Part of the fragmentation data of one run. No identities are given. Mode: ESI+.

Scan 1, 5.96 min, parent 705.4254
705.4240, 100; 702.4067, 3; 665.9637, 2; 644.0101, 14; 585.8281, 3; 389.1901, 3; 387.2418, 3; 385.1957, 3; 366.8781, 2; 163.0839, 3; 72.0537, 2

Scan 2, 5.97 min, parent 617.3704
617.3683, 100; 614.3599, 3; 558.0126, 9; 540.0043, 28; 477.9836, 10; 475.9904, 7; 457.9806, 2; 455.9825, 5; 415.9686, 3; 413.9663, 3; 393.9615, 4; 331.9399, 2; 310.0019, 2; 292.9132, 2

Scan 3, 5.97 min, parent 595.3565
595.3545, 100; 593.3516, 1; 592.8480, 1; 592.3493, 3; 552.8047, 1; 552.3043, 1; 434.9874, 1; 343.1740, 1; 277.0879, 1; 221.1126, 1; 133.0588, 1; 121.0383, 1; 89.0241, 1

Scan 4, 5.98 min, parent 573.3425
573.3424, 100; 570.8339, 2; 570.3317, 3; 507.3012, 1; 352.8412, 1; 309.1915, 2; 298.8858, 1; 247.1873, 1; 232.1162, 1; 168.0841, 1; 144.0469, 1; 133.0578, 1; 121.0282, 1; 102.0344, 2

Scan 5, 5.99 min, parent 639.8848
639.8853, 100; 636.8670, 4; 550.6761, 3; 341.1993, 6; 339.1826, 8; 327.2230, 5; 325.2039, 12; 184.0506, 3; 157.0974, 5; 149.0683, 4; 115.9710, 2; 99.0465, 6

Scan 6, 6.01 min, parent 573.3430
573.3426, 100; 570.8254, 3; 570.3279, 6; 366.8678, 4; 326.8574, 2; 177.0858, 2; 144.0541, 2; 137.0296, 2

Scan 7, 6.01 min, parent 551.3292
551.3278, 100; 548.8282, 2; 510.1306, 2; 247.1867, 2; 239.0709, 3; 133.0569, 4

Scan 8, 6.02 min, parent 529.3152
529.3125, 100; 527.2975, 4; 527.0251, 2; 526.3076, 3; 418.1322, 2; 386.8569, 2; 324.8801, 3; 322.9370, 2; 156.9971, 2

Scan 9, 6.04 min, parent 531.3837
531.3839, 100; 529.8112, 2; 529.3639, 12; 529.3139, 5; 339.1813, 1; 262.9068, 1; 194.9147, 1

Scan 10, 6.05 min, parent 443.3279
443.3277, 100; 441.3113, 13; 171.0400, 1

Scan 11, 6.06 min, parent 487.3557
487.3547, 100; 485.3405, 13; 485.2828, 2

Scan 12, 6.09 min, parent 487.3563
487.3567, 100; 485.7862, 1; 485.3390, 11; 433.0129, 1; 405.9990, 1; 317.1058, 1; 210.0963, 1; 128.9228, 1

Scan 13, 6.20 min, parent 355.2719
355.2716, 100; 353.2553, 3; 353.1924, 1; 339.1886, 2; 307.1474, 1; 276.8786, 1; 161.0406, 1; 157.0811, 1

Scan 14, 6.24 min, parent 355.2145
355.2137, 100; 353.3413, 2; 353.1638, 1; 324.3125, 1; 107.0591, 1; 90.9408, 2

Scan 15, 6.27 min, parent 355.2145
355.2138, 100; 353.2540, 2; 353.1949, 2; 353.1621, 2; 326.3316, 1; 324.3163, 2; 224.9189, 2; 216.0925, 1; 206.9142, 2; 188.9005, 1; 162.8928, 1; 133.0756, 1

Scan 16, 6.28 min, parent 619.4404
619.4395, 100; 558.0161, 25; 541.0069, 6; 540.0034, 67; 477.9853, 25; 475.9891, 14; 455.9798, 12; 415.9646, 9; 413.9707, 9; 393.9607, 13; 353.9461, 3; 351.9501, 4; 331.9420, 7; 289.9297, 4

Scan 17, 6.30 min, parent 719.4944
719.4948, 100

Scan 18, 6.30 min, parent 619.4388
619.4396, 100; 558.0170, 16; 541.0070, 4; 540.0029, 45; 477.9868, 15; 475.9878, 9; 457.9774, 3; 455.9822, 8; 415.9642, 5; 413.9701, 6; 393.9619, 7; 373.9552, 3; 351.9488, 3; 331.9429, 5

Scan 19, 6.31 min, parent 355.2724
355.2726, 100; 353.2571, 2; 250.9179, 2; 188.8994, 3; 171.0918, 2; 165.0240, 3; 151.0522, 2

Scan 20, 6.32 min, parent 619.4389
619.4390, 100; 558.0159, 13; 541.0081, 4; 540.0030, 39; 477.9844, 13; 475.9890, 8; 457.9742, 2; 455.9824, 8; 415.9669, 5; 413.9695, 4; 393.9613, 8; 351.9493, 3; 331.9432, 4; 289.9289, 3

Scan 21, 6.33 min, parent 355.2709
355.2718, 100; 261.0450, 2; 250.9815, 2; 230.1187, 2; 220.9146, 3; 183.0894, 2; 155.0809, 2; 148.0601, 3; 119.0564, 2; 90.9418, 2

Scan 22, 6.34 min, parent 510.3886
510.3883, 67; 492.3760, 1; 236.9028, 1; 185.0533, 5; 184.0503, 66; 181.0024, 1; 177.0858, 1; 167.0406, 1; 166.0373, 4; 124.9698, 18; 105.0782, 7; 104.0743, 100; 98.9500, 1; 86.0609, 8

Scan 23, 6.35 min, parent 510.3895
510.3876, 53; 185.0544, 2; 184.0506, 77; 181.0036, 1; 166.0385, 3; 133.0561, 2; 124.9704, 20; 105.0780, 7; 104.0746, 100; 86.0607, 13; 85.0650, 1

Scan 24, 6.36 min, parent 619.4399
619.4395, 100; 558.0142, 15; 541.0066, 4; 540.0029, 50; 477.9853, 17; 475.9894, 8; 457.9770, 3; 455.9839, 10; 415.9662, 6; 413.9712, 7; 395.9565, 3; 393.9619, 9; 351.9515, 3; 331.9417, 5

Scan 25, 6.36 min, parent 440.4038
440.4041, 41; 438.1956, 3; 342.3236, 4; 341.3130, 24; 340.3104, 100; 300.2767, 17; 284.2533, 17; 283.2481, 65; 239.2215, 3; 184.1476, 3; 133.0577, 2; 102.0574, 12; 85.0282, 3; 84.0444, 2

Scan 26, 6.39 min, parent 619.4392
619.4402, 100; 558.0145, 23; 541.0081, 6; 540.0037, 62; 477.9848, 23; 475.9890, 11; 457.9808, 4; 455.9838, 10; 415.9673, 7; 413.9699, 8; 393.9626, 14; 351.9488, 6; 331.9420, 6; 289.9294, 4

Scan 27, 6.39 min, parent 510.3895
510.3867, 62; 453.2081, 3; 391.1294, 4; 383.7808, 3; 274.9030, 4; 185.0565, 5; 184.0504, 62; 180.9041, 3; 166.0374, 4; 124.9706, 23; 105.0785, 14; 104.0750, 100; 86.0619, 15; 85.0664, 6

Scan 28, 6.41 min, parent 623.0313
623.0320, 100; 621.4455, 6; 620.4434, 24; 619.4404, 18; 558.0141, 28; 541.0093, 9; 540.0032, 83; 477.9840, 30; 475.9898, 17; 455.9813, 14; 415.9663, 11; 413.9709, 11; 393.9609, 15; 331.9438, 9

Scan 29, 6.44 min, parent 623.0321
623.0320, 100; 620.4440, 24; 619.4389, 15; 558.0143, 28; 541.0040, 9; 540.0038, 78; 477.9850, 34; 475.9901, 15; 455.9813, 15; 415.9648, 10; 413.9680, 11; 393.9623, 15; 351.9506, 6; 331.9413, 9

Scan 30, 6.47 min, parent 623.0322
623.0312, 100; 621.4443, 9; 620.4431, 33; 619.4394, 25; 558.0160, 23; 541.0072, 11; 540.0037, 79; 477.9841, 28; 475.9903, 17; 455.9838, 11; 415.9640, 11; 413.9689, 8; 393.9624, 15; 331.9436, 8

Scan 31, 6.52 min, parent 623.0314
623.0318, 100; 621.4440, 8; 620.4430, 28; 619.4408, 21; 558.0143, 24; 541.0059, 9; 540.0036, 82; 477.9857, 31; 475.9903, 16; 455.9829, 16; 415.9644, 12; 413.9702, 9; 393.9624, 17; 331.9416, 11

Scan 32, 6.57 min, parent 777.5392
777.5385, 100; 707.5027, 1; 440.8818, 1; 339.1823, 1; 304.9113, 1; 158.9394, 1; 157.0567, 1

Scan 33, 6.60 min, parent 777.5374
777.5377, 100; 707.4976, 1

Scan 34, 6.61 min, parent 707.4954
707.4939, 100; 460.9327, 1; 128.9242, 1

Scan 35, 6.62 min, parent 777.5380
777.5376, 100; 708.4998, 1; 707.4901, 1

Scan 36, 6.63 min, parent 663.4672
663.4662, 100; 663.3629, 1

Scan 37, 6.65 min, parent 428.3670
428.3663, 100; 370.2903, 6; 369.2889, 19; 368.3416, 2; 367.1812, 2; 312.2848, 2; 311.2823, 8; 285.2630, 3; 267.2526, 5; 144.0753, 11; 123.0863, 2; 95.0505, 2; 85.9964, 2; 84.9928, 95

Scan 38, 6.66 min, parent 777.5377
777.5379, 100

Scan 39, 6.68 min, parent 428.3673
428.3659, 94; 370.2948, 5; 369.2910, 17; 368.1849, 1; 367.1720, 2; 311.2807, 4; 285.2594, 1; 267.2539, 6; 202.0838, 1; 144.0744, 15; 109.0688, 2; 90.9433, 1; 85.9954, 5; 84.9928, 100

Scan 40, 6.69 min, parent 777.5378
777.5390, 100; 419.2346, 1; 412.8705, 1; 366.8698, 1; 339.1895, 1; 226.9292, 1

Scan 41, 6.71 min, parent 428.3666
428.3676, 100; 389.2152, 5; 370.2820, 5; 369.2888, 11; 311.2778, 8; 267.2506, 5; 188.8962, 6; 185.1310, 5; 144.0783, 12; 115.0485, 5; 95.0510, 12; 85.9954, 8; 84.9928, 88

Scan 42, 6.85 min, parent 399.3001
399.3007, 100; 312.2843, 2; 311.2817, 22; 188.8985, 2; 160.8991, 2; 82.9075, 2

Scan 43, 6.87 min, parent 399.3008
399.2995, 100; 397.1880, 2; 312.2845, 4; 311.2823, 16; 296.9688, 2; 214.8865, 2; 188.8883, 2; 115.9313, 2

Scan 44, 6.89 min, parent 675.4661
675.4667, 100; 420.8585, 2; 408.8689, 1; 373.1806, 2; 359.2074, 2; 358.1889, 2; 357.1941, 4; 356.1832, 2; 355.2715, 3; 355.2160, 2; 355.1778, 2; 343.2126, 2; 341.1997, 2; 200.9282, 2

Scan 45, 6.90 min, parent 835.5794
835.5806, 100; 696.3911, 1; 695.3896, 3; 680.3809, 1; 679.3920, 2; 226.9321, 1; 199.1096, 1

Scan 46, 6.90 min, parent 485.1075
485.1084, 100; 398.9446, 3; 283.2743, 3; 283.2477, 3; 168.9132, 4; 138.8871, 3; 104.0752, 3

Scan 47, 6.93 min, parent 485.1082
485.1084, 100; 404.1824, 3; 391.1813, 3; 333.1100, 3; 293.0272, 3; 210.9120, 4

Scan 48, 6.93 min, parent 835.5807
835.5803, 100; 835.3530, 1

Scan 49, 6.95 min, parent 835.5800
835.5799, 100

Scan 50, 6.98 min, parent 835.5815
835.5800, 100

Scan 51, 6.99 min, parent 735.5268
735.5253, 100; 408.7792, 1; 389.2042, 1; 226.9351, 1

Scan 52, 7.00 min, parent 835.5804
835.5806, 100; 486.9336, 1; 64.9369, 1

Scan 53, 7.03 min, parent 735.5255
735.5256, 100

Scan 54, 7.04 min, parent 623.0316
623.0311, 100; 558.0150, 25; 541.0060, 8; 540.0037, 79; 477.9840, 31; 475.9873, 17; 457.9821, 7; 455.9818, 14; 415.9662, 10; 413.9690, 10; 393.9626, 20; 351.9493, 6; 331.9420, 9; 184.0509, 6

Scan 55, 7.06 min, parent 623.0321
623.0328, 100; 558.0159, 26; 541.0057, 10; 540.0037, 82; 477.9848, 30; 475.9901, 20; 455.9814, 14; 415.9639, 10; 413.9702, 14; 393.9622, 15; 373.9556, 4; 351.9492, 8; 331.9418, 8; 329.9479, 4

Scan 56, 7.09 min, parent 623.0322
623.0316, 100; 558.0164, 27; 541.0043, 8; 540.0036, 81; 477.9846, 35; 475.9897, 17; 457.9778, 5; 455.9827, 15; 415.9655, 10; 413.9691, 10; 393.9630, 18; 351.9474, 9; 331.9418, 10; 289.9296, 6

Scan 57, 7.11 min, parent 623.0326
623.0316, 100; 558.0159, 33; 541.0040, 7; 540.0035, 84; 477.9851, 36; 475.9894, 18; 455.9825, 16; 415.9680, 11; 413.9686, 11; 395.9583, 4; 393.9620, 16; 351.9500, 9; 331.9435, 13; 289.9280, 6

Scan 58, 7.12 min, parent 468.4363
468.4351, 62; 412.3654, 3; 375.0057, 2; 370.3508, 6; 369.3460, 35; 368.3434, 100; 329.3127, 7; 328.3087, 13; 312.2858, 14; 311.2821, 64; 194.9123, 2; 160.9329, 2; 123.0865, 7; 102.0585, 10

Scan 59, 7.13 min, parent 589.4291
589.4279, 100; 587.5496, 27; 505.1374, 2; 499.1862, 2; 338.9476, 2; 324.8813, 2; 313.1887, 2; 263.1134, 2; 262.9068, 2; 250.9227, 2; 168.9126, 2

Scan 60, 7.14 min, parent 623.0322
623.0322, 100; 558.0134, 31; 541.0064, 11; 540.0034, 88; 477.9838, 36; 475.9905, 19; 457.9818, 6; 455.9823, 17; 415.9666, 15; 413.9689, 14; 393.9623, 23; 351.9491, 7; 331.9427, 10; 289.9285, 6

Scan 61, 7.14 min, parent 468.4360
468.4363, 60; 370.3545, 4; 369.3451, 27; 368.3432, 100; 354.3275, 2; 329.3081, 3; 328.3102, 16; 312.2845, 17; 311.2812, 61; 194.9148, 2; 123.0863, 5; 102.0583, 12; 84.0439, 3; 81.0319, 3

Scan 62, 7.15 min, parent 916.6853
916.6841, 100; 899.6788, 6; 640.7853, 4; 548.5432, 17; 512.3961, 8; 511.3880, 11; 510.3899, 57; 368.0383, 4; 350.0263, 4; 339.1782, 5; 226.9317, 8; 184.0536, 16; 104.0741, 21

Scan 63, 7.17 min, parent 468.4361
468.4368, 64; 412.3690, 3; 370.3484, 5; 369.3471, 27; 368.3430, 100; 329.3140, 3; 328.3082, 16; 312.2880, 20; 311.2812, 67; 184.1447, 2; 123.0881, 3; 102.0585, 15; 85.0276, 3; 84.0470, 3

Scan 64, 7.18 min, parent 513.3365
513.3381, 100; 369.3503, 4; 368.3464, 13; 311.2857, 4

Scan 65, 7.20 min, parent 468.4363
468.4353, 51; 369.3474, 35; 368.3431, 100; 328.3104, 5; 312.2860, 17; 311.2805, 62; 262.9069, 14; 194.9148, 9; 184.1513, 5; 102.0567, 7

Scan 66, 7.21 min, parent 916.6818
916.6871, 100; 899.6652, 7; 898.6592, 7; 590.3567, 7; 587.5477, 8; 548.5377, 16; 530.5308, 6; 511.3896, 20; 510.3896, 62; 368.0437, 7; 341.1837, 9; 264.2570, 10; 184.0524, 17; 104.0740, 44

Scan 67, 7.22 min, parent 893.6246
893.6227, 100; 891.6554, 1; 890.6609, 3; 889.6743, 2; 482.3661, 1; 414.8782, 1; 341.2210, 1; 339.1770, 1; 226.9373, 1; 158.9362, 1; 105.0789, 2; 105.0366, 1

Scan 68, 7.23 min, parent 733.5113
733.5085, 100; 480.0319, 2; 437.1815, 3; 403.1920, 2; 337.1822, 2; 325.2025, 2; 158.9385, 2; 80.9112, 2

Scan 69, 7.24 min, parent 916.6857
916.6804, 100; 914.6523, 5; 898.6870, 7; 572.3535, 5; 548.5320, 10; 530.5349, 5; 511.3911, 20; 510.3884, 75; 492.3814, 6; 336.9130, 5; 226.9376, 6; 184.0517, 24; 104.0753, 49; 86.0626, 5

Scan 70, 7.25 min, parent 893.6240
893.6246, 100; 892.0095, 1; 890.6700, 1; 889.6530, 2; 414.8871, 1; 200.9303, 1; 198.0238, 1; 158.9401, 1

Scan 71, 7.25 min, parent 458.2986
458.2998, 100; 455.7864, 3; 455.2871, 7; 347.1731, 2; 339.1848, 2; 331.0677, 2; 324.8762, 2; 320.8727, 2; 315.1155, 2; 313.2018, 2; 223.0429, 2; 194.9159, 2

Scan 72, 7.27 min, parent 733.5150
733.5098, 100; 724.8422, 4

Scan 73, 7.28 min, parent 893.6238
893.6249, 100; 889.6475, 1; 184.0488, 1

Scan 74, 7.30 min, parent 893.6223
893.6227, 100; 890.6580, 1; 889.6537, 1; 636.9174, 1; 511.3690, 1; 474.8564, 1; 370.8625, 1; 357.1646, 1; 321.1235, 1; 305.0716, 1; 226.9336, 1; 184.0523, 1; 105.0808, 1; 104.0738, 1

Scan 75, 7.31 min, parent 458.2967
458.2987, 100; 456.3034, 3; 455.2841, 4; 339.1869, 3; 264.2426, 3; 262.9088, 8; 194.9129, 3; 128.9250, 4

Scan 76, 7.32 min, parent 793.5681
793.5704, 100; 587.5539, 1; 341.1851, 1; 226.9346, 1

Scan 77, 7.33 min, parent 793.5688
793.5693, 100; 184.0482, 1

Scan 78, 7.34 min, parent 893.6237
893.6241, 100; 890.6553, 3; 889.6589, 5; 587.5551, 2; 556.7917, 2; 512.4062, 2; 483.3574, 3; 472.3437, 2; 414.8787, 2; 315.0692, 2; 226.9352, 2; 184.0476, 6; 104.0758, 2

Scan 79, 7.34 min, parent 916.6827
916.6859, 100; 898.6613, 10; 572.3384, 8; 557.4121, 4; 548.5465, 10; 530.5365, 4; 512.3984, 5; 511.3881, 20; 510.3881, 45; 433.2933, 5; 185.0530, 4; 184.0517, 29; 158.9404, 4; 104.0743, 47

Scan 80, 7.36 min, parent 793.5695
793.5695, 100

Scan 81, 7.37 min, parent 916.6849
916.6827, 100; 899.6893, 8; 898.6685, 11; 587.5460, 5; 573.3512, 5; 572.3535, 7; 548.5443, 4; 511.3875, 18; 510.3912, 48; 492.3837, 5; 368.0364, 6; 184.0498, 21; 105.0785, 7; 104.0739, 39

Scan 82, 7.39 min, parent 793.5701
793.5687, 100

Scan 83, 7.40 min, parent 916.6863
916.6860, 100; 899.6735, 4; 898.6857, 8; 790.8063, 4; 572.3469, 7; 548.5366, 12; 511.3878, 17; 510.3868, 52; 499.3548, 9; 451.2360, 4; 433.3052, 4; 226.9365, 9; 184.0499, 24; 104.0736, 41

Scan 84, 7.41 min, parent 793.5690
793.7691, 1; 793.5688, 100

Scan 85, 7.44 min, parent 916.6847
916.6840, 100; 899.6847, 7; 898.6700, 8; 572.3485, 5; 549.5480, 5; 548.5345, 8; 530.5287, 6; 511.3938, 27; 510.3920, 40; 492.3823, 4; 226.9327, 5; 184.0505, 26; 158.9399, 5; 104.0737, 32

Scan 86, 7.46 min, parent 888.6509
888.6537, 100; 870.6475, 15; 521.5057, 10; 520.5104, 12; 511.3883, 11; 510.3862, 21; 502.4928, 12; 499.3675, 9; 483.3569, 10; 482.3517, 29; 283.2489, 8; 184.0515, 26; 158.9404, 8; 104.0743, 25

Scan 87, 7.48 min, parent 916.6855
916.6865, 100; 899.6743, 9; 898.6790, 8; 587.5553, 7; 572.3477, 9; 549.5396, 9; 548.5432, 7; 531.5283, 6; 511.3897, 21; 510.3885, 69; 499.3553, 10; 226.9353, 9; 184.0501, 20; 104.0746, 41

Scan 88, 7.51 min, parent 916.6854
916.6816, 100; 914.6444, 6; 898.6785, 5; 587.5482, 5; 572.3449, 7; 549.5407, 6; 548.5325, 12; 511.3938, 24; 510.3903, 40; 226.9355, 5; 184.0519, 46; 154.9859, 5; 105.0747, 5; 104.0746, 76

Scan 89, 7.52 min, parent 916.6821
916.6840, 100; 899.6752, 9; 898.6724, 11; 590.3602, 4; 588.8703, 4; 587.5532, 4; 550.5468, 6; 548.5406, 9; 530.5280, 4; 511.3904, 17; 510.3878, 61; 395.3023, 4; 184.0506, 16; 104.0748, 35

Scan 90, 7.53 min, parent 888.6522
888.6528, 100; 870.6437, 11; 587.5493, 5; 544.3117, 8; 520.5082, 12; 518.4926, 6; 510.3866, 15; 483.3597, 15; 482.3583, 23; 245.7733, 5; 226.9328, 5; 184.0504, 16; 158.9345, 5; 104.0755, 32

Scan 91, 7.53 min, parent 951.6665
951.6694, 100; 587.5361, 2; 583.5476, 2; 430.8555, 2; 383.2097, 1; 226.9332, 4; 140.0414, 1; 104.0750, 2

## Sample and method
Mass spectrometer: maXis
Method: C18 reverse phase, ESI positive, maXis
Run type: blank
Project: Sarcophyton coral samples from Palau
Repository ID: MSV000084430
